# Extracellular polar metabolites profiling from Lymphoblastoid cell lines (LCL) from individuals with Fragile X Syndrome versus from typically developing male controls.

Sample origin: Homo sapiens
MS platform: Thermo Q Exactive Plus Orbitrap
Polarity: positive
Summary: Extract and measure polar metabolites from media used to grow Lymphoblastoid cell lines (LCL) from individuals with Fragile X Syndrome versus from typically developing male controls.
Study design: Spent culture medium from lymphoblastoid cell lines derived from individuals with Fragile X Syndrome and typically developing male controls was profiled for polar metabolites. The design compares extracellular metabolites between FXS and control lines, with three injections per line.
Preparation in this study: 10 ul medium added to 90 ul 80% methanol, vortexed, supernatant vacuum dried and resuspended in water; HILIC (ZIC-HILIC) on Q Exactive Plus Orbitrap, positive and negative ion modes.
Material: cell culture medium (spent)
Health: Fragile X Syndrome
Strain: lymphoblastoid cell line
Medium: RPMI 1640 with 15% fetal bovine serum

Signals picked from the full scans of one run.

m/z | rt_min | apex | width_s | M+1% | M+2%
117.960 | 7.83 | 8.5e4 | 17 | - | -
191.102 | 7.83 | 7.2e4 | 12 | - | -
139.988 | 7.85 | 3.8e5 | 17 | - | -
244.097 | 7.85 | 3.5e5 | 14 | - | -
164.029 | 7.85 | 2.8e5 | 14 | - | -
950.819 | 7.85 | 2.5e5 | 22 | - | -
950.930 | 7.85 | 1.8e5 | 17 | - | -
951.153 | 7.85 | 1.7e5 | 12 | - | -
162.076 | 7.85 | 1.6e5 | 13 | - | -
307.026 | 7.85 | 1.4e5 | 13 | - | -
951.264 | 7.85 | 1.4e5 | 19 | - | -
141.983 | 7.85 | 1.3e5 | 27 | - | -
124.041 | 7.85 | 1.2e5 | 13 | - | -
244.079 | 7.85 | 1.2e5 | 16 | - | -
339.264 | 7.85 | 5.4e4 | 17 | - | -
190.144 | 7.85 | 5.2e4 | 6 | - | -
129.139 | 7.85 | 4.2e4 | 10 | - | -
158.081 | 7.88 | 2.7e5 | 46 | - | -
165.051 | 7.88 | 1.9e5 | 22 | - | -
216.007 | 7.88 | 1.1e5 | 13 | - | -
193.095 | 7.88 | 8.3e4 | 11 | - | -
261.121 | 7.88 | 7.7e4 | 12 | - | -
602.189 | 7.88 | 7.4e4 | 7 | - | -
406.131 | 7.88 | 7.2e4 | 16 | - | -
124.024 | 7.88 | 5.9e4 | 9 | - | -
163.133 | 7.88 | 5.7e4 | 40 | - | -
189.087 | 7.88 | 4.0e4 | 23 | - | -
196.064 | 7.90 | 3.7e5 | 11 | - | -
390.105 | 7.90 | 2.5e5 | 14 | - | -
214.012 | 7.90 | 2.4e5 | 13 | - | -
273.108 | 7.90 | 2.3e5 | 14 | - | -
407.075 | 7.90 | 1.5e5 | 21 | - | -
179.037 | 7.90 | 1.3e5 | 11 | - | -
335.094 | 7.90 | 1.1e5 | 17 | - | -
307.099 | 7.90 | 1.0e5 | 13 | - | -
82.014 | 7.90 | 8.5e4 | 23 | - | -
224.111 | 7.90 | 5.8e4 | 7 | - | -
219.134 | 7.92 | 3.5e5 | 13 | - | -
156.042 | 7.92 | 1.7e5 | 17 | - | -
140.068 | 7.92 | 1.5e5 | 21 | - | -
